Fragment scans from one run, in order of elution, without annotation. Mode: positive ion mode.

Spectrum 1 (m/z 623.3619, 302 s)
strong (>30%): 147.1178 209.0818 227.1267 381.1817 435.2026 436.1926 437.2122 620.3373 621.3359 621.3961

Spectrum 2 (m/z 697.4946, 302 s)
strong (>30%): 109.1023 151.0755 163.1105 509.3236 695.3633 695.3966
medium (5-30%): 121.1017 159.0809 173.1326 227.1249

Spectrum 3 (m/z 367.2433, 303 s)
strong (>30%): 268.2636
medium (5-30%): 119.0850 128.0628 140.9133 160.0704 196.1707 251.1302 268.3147 363.1955 365.2378

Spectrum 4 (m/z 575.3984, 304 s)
strong (>30%): 125.0970 171.1001 227.1279
medium (5-30%): 207.0977 245.1368 255.1327 387.2358 399.2355 461.2512 539.3290

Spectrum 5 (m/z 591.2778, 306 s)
strong (>30%): 122.0395 137.0591 160.0504 189.0941 204.1100 205.0507 247.0666 421.2241 589.3149 589.3594

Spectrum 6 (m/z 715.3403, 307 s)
strong (>30%): 145.0288 177.0546
medium (5-30%): 117.0323 137.0603 149.0619 151.0768 178.0584 189.0908 203.1047 227.1219

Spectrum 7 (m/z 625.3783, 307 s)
strong (>30%): 211.0933 227.1270 437.2132 438.2173
medium (5-30%): 107.0846 125.0957 171.1021 439.2206 622.3978 623.3481

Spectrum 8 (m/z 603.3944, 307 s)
strong (>30%): 125.0960 171.1023 227.1273 415.2318
medium (5-30%): 107.0847 153.0912 228.1346 397.2206 398.2260 601.3654

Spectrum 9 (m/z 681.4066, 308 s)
strong (>30%): 184.0733 227.1245 267.1251 305.1387 437.2124 493.2413 494.2442 679.3782
medium (5-30%): 211.0952 679.4464

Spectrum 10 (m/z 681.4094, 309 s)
strong (>30%): 97.1014 184.0721 211.0900 267.1179 305.1324 365.1870 437.2137 493.2408 494.2389 679.4163

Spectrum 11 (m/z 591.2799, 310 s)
strong (>30%): 107.0547 109.0990 119.0852 137.0607 174.0641 203.1048 205.0521 401.2285 551.3898 589.3380

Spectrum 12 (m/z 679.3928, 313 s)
strong (>30%): 133.1005 211.0945 217.0851 227.1421 437.2112 438.2137 449.2485 491.2267 492.2409 677.4166

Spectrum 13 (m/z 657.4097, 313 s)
strong (>30%): 125.0957 171.1017 227.1283 397.2203 415.2334
medium (5-30%): 225.1086 228.1289 469.2385 655.3719 655.3879

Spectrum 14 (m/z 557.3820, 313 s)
strong (>30%): 109.1048 119.0873 133.0998 153.0987 171.1013 227.1266 345.2004 369.2198 555.2949 555.3439

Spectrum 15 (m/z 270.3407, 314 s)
strong (>30%): 111.8402 140.0555 155.0938 156.1808 158.1907 159.1900 172.2102 184.1128
medium (5-30%): 106.0744 157.1804

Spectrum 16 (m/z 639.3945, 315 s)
strong (>30%): 125.0954 171.1005 211.0951 225.1089 227.1250 437.2123 451.2354 452.2339 637.3334 637.3479

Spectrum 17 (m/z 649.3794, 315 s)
strong (>30%): 119.0851 171.1010 235.0943 249.1107 278.1426 335.2193 423.1960 435.2422 647.3350 647.4008

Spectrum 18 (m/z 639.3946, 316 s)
strong (>30%): 121.0999 171.1075 211.0963 329.1716 415.2403 437.2110 451.2343 637.3160 637.3303 637.3671

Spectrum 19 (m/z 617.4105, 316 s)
strong (>30%): 139.1108 171.1037 227.1293 228.1288 241.1380 412.2408 415.2378 429.2459
medium (5-30%): 335.1740 614.3351

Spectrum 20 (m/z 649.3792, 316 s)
strong (>30%): 175.1110 193.1193 249.1120 277.1832 307.1848 317.1444 448.2758 533.2721 647.3509 647.4048

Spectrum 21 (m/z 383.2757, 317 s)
strong (>30%): 165.0903
medium (5-30%): 59.9623 110.0975 179.1099 189.0183 193.1290 229.0894 247.2133 276.1104 291.2061

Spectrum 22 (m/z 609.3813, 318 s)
strong (>30%): 178.1027 216.1400 249.1657 337.1049 343.1416 365.1988 607.3315 607.3550
medium (5-30%): 249.1115 589.3282

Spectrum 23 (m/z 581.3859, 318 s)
strong (>30%): 265.1417 267.1567 268.1587 337.1052 338.1024 579.3380
medium (5-30%): 119.0831 423.2341 439.2264 545.3497

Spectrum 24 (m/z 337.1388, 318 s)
strong (>30%): 53.9624 105.0322 106.0418 135.1132 149.0627 197.0101 223.1656 249.0580 335.0961 335.2045

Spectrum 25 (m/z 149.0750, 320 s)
strong (>30%): 105.0336
medium (5-30%): 106.0370 107.0444
weak (<5%): 50.0804 61.0077 79.0188 83.0932 96.9545 104.9672 115.0553

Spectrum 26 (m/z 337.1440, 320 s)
strong (>30%): 104.9978 105.0317 140.9465 149.0589 157.0932 165.9914 195.0056 197.0129 201.0301 207.0918

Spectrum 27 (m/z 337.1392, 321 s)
strong (>30%): 105.0341 115.0531 178.9989 179.0990 184.0049 196.1401 211.0596 224.1201 308.1344 335.2379

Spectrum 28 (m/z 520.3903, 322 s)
strong (>30%): 124.9993 184.0726
medium (5-30%): 123.1136 131.0908 133.1050 337.1069 361.1939 362.1999 517.3022 518.3019

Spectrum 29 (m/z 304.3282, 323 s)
strong (>30%): 212.2382
medium (5-30%): 91.0543 107.0576 120.0767 147.9461 155.0907 160.1158 163.1064 174.1518 213.1564

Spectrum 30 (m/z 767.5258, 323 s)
strong (>30%): 107.0875 211.0934 227.1293 293.2115 353.2308 411.2350 437.2123 579.3453 765.4136 765.4256

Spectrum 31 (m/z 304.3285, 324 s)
strong (>30%): 91.0554 212.2367
medium (5-30%): 51.9022 92.0550 117.0669 135.1178 174.0889 186.9731 213.2421 269.1951

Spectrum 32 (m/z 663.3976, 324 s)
strong (>30%): 125.0945 191.1083 227.1271 249.1074 291.1659 349.2004 437.2147 475.2283 661.3912 663.4044

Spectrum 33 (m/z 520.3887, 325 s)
strong (>30%): 184.0724
medium (5-30%): 98.9841 104.1066 125.0003 166.0609 185.0757 337.2704
weak (<5%): 517.3156 518.3131 518.3790

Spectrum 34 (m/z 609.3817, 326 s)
strong (>30%): 125.0970 184.0735 195.0996 297.1370 299.1558 337.1030 339.1357 421.2162 437.1998 607.3365

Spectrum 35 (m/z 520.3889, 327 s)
strong (>30%): 124.9998 184.0733
medium (5-30%): 104.1081 166.0622 185.0795 518.3118
weak (<5%): 159.1158 267.1636 502.3238 517.3146

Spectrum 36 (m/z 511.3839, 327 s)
strong (>30%): 121.0629 148.0912 224.1468 249.1609 261.1089 262.1197 263.1200 509.2602 509.3215 509.3782

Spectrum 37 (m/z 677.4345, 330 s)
strong (>30%): 107.0861 125.0988 172.1061 187.1507 219.0942 365.1396 515.3207 519.3185 675.3676 675.4067

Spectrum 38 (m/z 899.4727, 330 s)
strong (>30%): 117.0693 189.0977 277.1894 437.2427 539.2513 719.3259 779.3535 780.3551 839.3672 897.4808

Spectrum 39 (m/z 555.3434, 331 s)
strong (>30%): 155.0117 172.1035 552.3321 553.3157 555.3436
medium (5-30%): 95.0819 107.0838 135.0787 239.2351 313.2753

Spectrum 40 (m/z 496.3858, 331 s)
strong (>30%): 184.0730
medium (5-30%): 98.9799 124.9997 150.1021 185.0770 197.0885 218.1352 267.1559 343.2302 493.2822

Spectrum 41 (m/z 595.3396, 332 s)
strong (>30%): 165.0910 265.0042 283.0167 319.1823 433.2238 575.3286 592.3691 593.3271 593.3599 595.3356

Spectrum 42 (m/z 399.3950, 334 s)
strong (>30%): 296.2955
medium (5-30%): 108.0891 159.1139 186.1152 267.1278 291.1664 297.2908 298.2952 313.1117 331.1912

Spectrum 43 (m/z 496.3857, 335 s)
strong (>30%): 124.9990 184.0737
medium (5-30%): 98.9847 104.1076 166.0632 185.0766 313.2723 478.3303
weak (<5%): 186.0756 479.3285

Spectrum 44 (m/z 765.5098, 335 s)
strong (>30%): 93.0684 171.1011 211.0922 227.1263 437.2139 459.2394 575.3070 577.3345 579.3513 763.4173

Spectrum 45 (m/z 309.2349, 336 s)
strong (>30%): 193.1226
medium (5-30%): 95.0878 106.0728 123.0440 128.0630 151.0753 161.1064 165.0878 189.2015 194.1273

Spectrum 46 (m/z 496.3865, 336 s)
strong (>30%): 125.0000 184.0736
medium (5-30%): 98.9841 104.1070 166.0622 185.0761
weak (<5%): 258.1076 313.2752 478.3298 479.3274

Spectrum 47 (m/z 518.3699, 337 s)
strong (>30%): 104.1093 459.2507
medium (5-30%): 95.0840 107.0887 119.0867 149.0999 249.1476 460.2542 461.2634 515.3041

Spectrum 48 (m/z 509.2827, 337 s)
strong (>30%): 365.1943 437.2119
medium (5-30%): 117.0692 125.0031 195.0667 267.1394 293.1752 438.2209 489.3107 506.3216

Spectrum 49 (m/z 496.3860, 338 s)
strong (>30%): 184.0736
medium (5-30%): 98.9834 104.1064 124.9998 166.0621 185.0761 313.2712 478.3230
weak (<5%): 258.1124 479.3319

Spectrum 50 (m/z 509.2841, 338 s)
strong (>30%): 214.1449 245.1543 291.1860 295.3112 319.1862 365.1935 437.2128 439.2072 507.2992 507.3270

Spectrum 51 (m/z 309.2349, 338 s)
strong (>30%): 165.0909
medium (5-30%): 53.0635 123.0445 151.1105 166.0942 167.1046 179.1069 191.1075 191.1462 244.8368

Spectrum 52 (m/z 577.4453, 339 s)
strong (>30%): 149.0967 220.1020 227.1266 267.1538 275.1224 275.1480 276.1272 293.2138 421.2463 575.3437

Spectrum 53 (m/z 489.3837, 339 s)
strong (>30%): 72.0591 148.1256 161.0966 163.1144 221.1359 222.1217 274.2338 334.9767 335.2188 487.3090

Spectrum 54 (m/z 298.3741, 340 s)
strong (>30%): 95.0511 109.8682 129.0711 156.1718 158.1887 159.1866 161.0890 186.2217 222.0920 227.0536

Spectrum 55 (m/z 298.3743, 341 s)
strong (>30%): 158.1893 186.2198
medium (5-30%): 117.0758 145.1038 155.0936 157.0861 159.1941 183.1244 185.1401 278.2595

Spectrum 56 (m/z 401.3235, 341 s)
strong (>30%): 283.2626
medium (5-30%): 97.0997 103.9594 145.9506 159.0737 203.1422 271.1570 277.1493 284.2700 319.1934

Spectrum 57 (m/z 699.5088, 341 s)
strong (>30%): 101.0591 107.0897 249.1109 265.1539 511.3412 512.3463 681.4312 683.4340 697.3738 697.4224

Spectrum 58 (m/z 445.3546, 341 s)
strong (>30%): 84.1190 135.1233 157.0711 171.1007 189.0404 227.1765 239.8099 443.2337 443.2762 443.3254

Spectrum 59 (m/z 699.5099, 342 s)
strong (>30%): 149.0952 355.1515 391.2062 511.3406 512.3419 679.4335 681.4310 696.4207 697.3571 697.4214

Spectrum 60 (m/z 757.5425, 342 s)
strong (>30%): 135.1216 185.0764 227.1292 294.2160 419.2808 581.3302 754.4398 754.4836 755.4568 757.5482

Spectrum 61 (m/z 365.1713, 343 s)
strong (>30%): 105.0318 144.0875 145.0679 155.0341 156.9390 162.1001 178.9904 197.8264 224.1356 267.0435

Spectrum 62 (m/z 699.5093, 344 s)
strong (>30%): 125.0936 211.0958 307.1970 359.1674 359.2200 361.1972 361.2347 365.1408 512.3557 697.4308

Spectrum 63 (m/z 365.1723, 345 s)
strong (>30%): 99.0472 105.0340 109.0443 128.0609 153.0694 157.0211 163.0813 199.0363 236.0888 307.1514

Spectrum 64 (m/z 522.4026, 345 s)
strong (>30%): 184.0731 520.3228
medium (5-30%): 98.9834 124.9974 193.1589 201.1304 211.0947 227.1262 281.1694 519.3268

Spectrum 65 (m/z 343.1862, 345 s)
strong (>30%): 105.0337 163.0762
medium (5-30%): 106.0363
weak (<5%): 48.0745 93.9607 94.9851 95.0859 129.0687 164.0819 241.0461

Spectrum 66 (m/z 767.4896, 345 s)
strong (>30%): 109.0671 147.1197 251.1256 353.1936 379.1728 423.2436 437.2170 579.3190 580.3380 765.4388

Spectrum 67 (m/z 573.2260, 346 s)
strong (>30%): 121.0637 129.0708 227.1338 233.0735 319.1798 365.1349 381.0948 385.2396 570.3571 571.3330

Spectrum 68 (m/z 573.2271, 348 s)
strong (>30%): 109.0627 149.1336 233.0834 261.1108 265.1482 291.1932 382.0977 385.2297 451.1288 571.3401

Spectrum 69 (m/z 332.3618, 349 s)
strong (>30%): 240.2694
medium (5-30%): 91.0326 91.0544 92.0600 93.0587 105.0711 131.0841 157.0981 196.0844 241.2693

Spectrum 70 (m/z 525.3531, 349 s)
strong (>30%): 151.1137 175.0794 185.1268 229.0259 229.0680 267.1565 291.1910 413.2564 471.3462 523.3309

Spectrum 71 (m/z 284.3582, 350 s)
strong (>30%): 92.8842 105.0691 109.1084 151.1194 162.1300 174.7927 213.0403 221.1234 228.0249 242.0624

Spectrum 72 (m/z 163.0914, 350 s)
strong (>30%): 105.0328
medium (5-30%): 106.0381 107.0371 121.0659 147.1226

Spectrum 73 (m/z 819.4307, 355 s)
strong (>30%): 227.0901 281.1013 365.1371
medium (5-30%): 133.0988 184.0796 228.0954 449.2242 476.3012 477.2803 815.5165

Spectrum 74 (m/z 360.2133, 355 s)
strong (>30%): 105.0333 163.0755
medium (5-30%): 96.0560 101.9757 106.0373 110.1392 160.9895 179.0007 179.9663 215.0305

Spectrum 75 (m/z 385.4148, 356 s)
strong (>30%): 324.3250 325.3292
medium (5-30%): 105.0693 108.0788 198.1116 233.8545 283.2571 284.2720 326.3374 383.2831

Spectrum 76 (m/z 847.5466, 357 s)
strong (>30%): 347.0949 429.1685 497.3087 591.2241 659.3613 685.4124 845.4408
medium (5-30%): 184.0774 321.2365 660.3613

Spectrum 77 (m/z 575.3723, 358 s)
strong (>30%): 391.2041 573.3107 573.3434 575.3702
medium (5-30%): 193.1208 209.1212 317.2136 363.1999 365.1411 573.3948

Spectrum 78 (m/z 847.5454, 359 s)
strong (>30%): 161.1291 183.1052 313.2712 429.1713 591.2211 592.2250 659.3602 685.4138 686.4240 844.4957

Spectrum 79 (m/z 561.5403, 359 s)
strong (>30%): 109.0996 145.0987 159.1191 191.1054 233.1099 249.1418 270.1161 277.1455 319.1828 559.3560

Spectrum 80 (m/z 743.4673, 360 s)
strong (>30%): 483.3692
medium (5-30%): 107.0858 125.0956 171.1003 172.1049 227.1264 313.2767 484.3694 739.4587 740.4642

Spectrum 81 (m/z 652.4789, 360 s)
strong (>30%): 184.0728
medium (5-30%): 125.0005 145.1019 335.2128 465.3007 635.3913 649.4336 649.4424 650.3754 650.4520

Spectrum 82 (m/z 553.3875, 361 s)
strong (>30%): 125.0976 165.0910 171.1020 193.1247 227.1262 291.1982 539.3264 551.3525
medium (5-30%): 246.1981 343.2505

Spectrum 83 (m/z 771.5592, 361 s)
strong (>30%): 125.0929 155.0660 227.1261 253.1419 283.0211 320.1741 551.3562 685.3743 768.5032 769.4609

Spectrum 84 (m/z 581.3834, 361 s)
strong (>30%): 211.0938 301.1382 393.2209 437.2118 579.3127
medium (5-30%): 125.0924 227.1272 391.2114 394.2268 438.2133

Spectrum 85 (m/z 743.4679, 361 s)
strong (>30%): 483.3681 484.3688
medium (5-30%): 109.1002 125.0949 171.1007 227.1271 245.1402 313.2709 485.3705 741.4364

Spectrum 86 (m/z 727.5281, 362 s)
strong (>30%): 199.0952 383.2031 449.2847 463.2448 723.4066 725.4464
medium (5-30%): 175.1163 200.0955 641.3494 724.4315

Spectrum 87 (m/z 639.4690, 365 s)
strong (>30%): 184.0728 365.1347
medium (5-30%): 124.9998 186.0717 199.0950 287.1476 341.2036 553.2986 607.3918 637.4017

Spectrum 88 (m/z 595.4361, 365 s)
strong (>30%): 155.0687 301.1418 319.2245 509.2764
medium (5-30%): 112.0506 119.0874 156.0700 510.2816 517.3710 593.3713

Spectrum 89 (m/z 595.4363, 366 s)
strong (>30%): 107.0846 142.0601 301.1403 319.2255 347.1675 509.2723 517.3687 563.8565 593.3605 593.3967

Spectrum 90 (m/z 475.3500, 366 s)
strong (>30%): 189.1625 455.2964 457.2992 472.2654 473.2868 473.3459
medium (5-30%): 227.0564 290.2509 373.9273 472.3067

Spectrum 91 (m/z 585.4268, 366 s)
strong (>30%): 133.0984 301.1426 305.2076 307.2280 308.2306 319.2281 341.2076 417.3201 583.2723 583.3738

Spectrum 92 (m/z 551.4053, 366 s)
strong (>30%): 109.1036 111.0421 153.1259 156.0780 199.0924 287.1387 465.2420 519.3347 533.3366 549.3597

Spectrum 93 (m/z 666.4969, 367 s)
strong (>30%): 184.0733
medium (5-30%): 125.0002 185.0759 663.4637 664.4655
weak (<5%): 166.0634 171.1039 544.3993 663.3298 664.3331

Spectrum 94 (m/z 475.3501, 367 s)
strong (>30%): 149.0981 181.1194 193.1165 218.1237 315.2403 415.2871 431.2996 472.2907 473.2919 473.3402

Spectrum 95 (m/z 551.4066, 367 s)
strong (>30%): 188.1062 233.1129 287.1490 339.2496 473.3546 519.3282 519.8304 549.3271 549.3459 549.3549

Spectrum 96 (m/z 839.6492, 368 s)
strong (>30%): 107.0866 184.0757 195.1168 236.1650 269.2247 271.1041 543.3035 836.4537 837.4824 837.5432

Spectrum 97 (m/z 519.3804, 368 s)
strong (>30%): 227.1289 319.2173 481.3545 482.3517 517.3342 517.3767
medium (5-30%): 125.0972 177.1073 223.0988 311.2564

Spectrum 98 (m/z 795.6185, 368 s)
strong (>30%): 121.1023 135.1179 147.1178 181.1184 227.1332 251.1243 319.2245 497.3563 499.3361 793.4958

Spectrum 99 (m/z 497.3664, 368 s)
strong (>30%): 123.1169 183.1074 217.1146 263.2352 319.2271 432.8165 479.3805 481.3636 494.3179 495.3414

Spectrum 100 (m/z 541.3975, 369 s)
strong (>30%): 539.3519
medium (5-30%): 151.1098 171.1029 217.1559 245.1367 337.2388 403.2469 507.3531 538.3394 539.5115

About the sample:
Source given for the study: LapTop
Mass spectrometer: maXis
Study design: 47 runs from 96-well plate positions, measured on a maXis instrument.
Title: LapTop v2
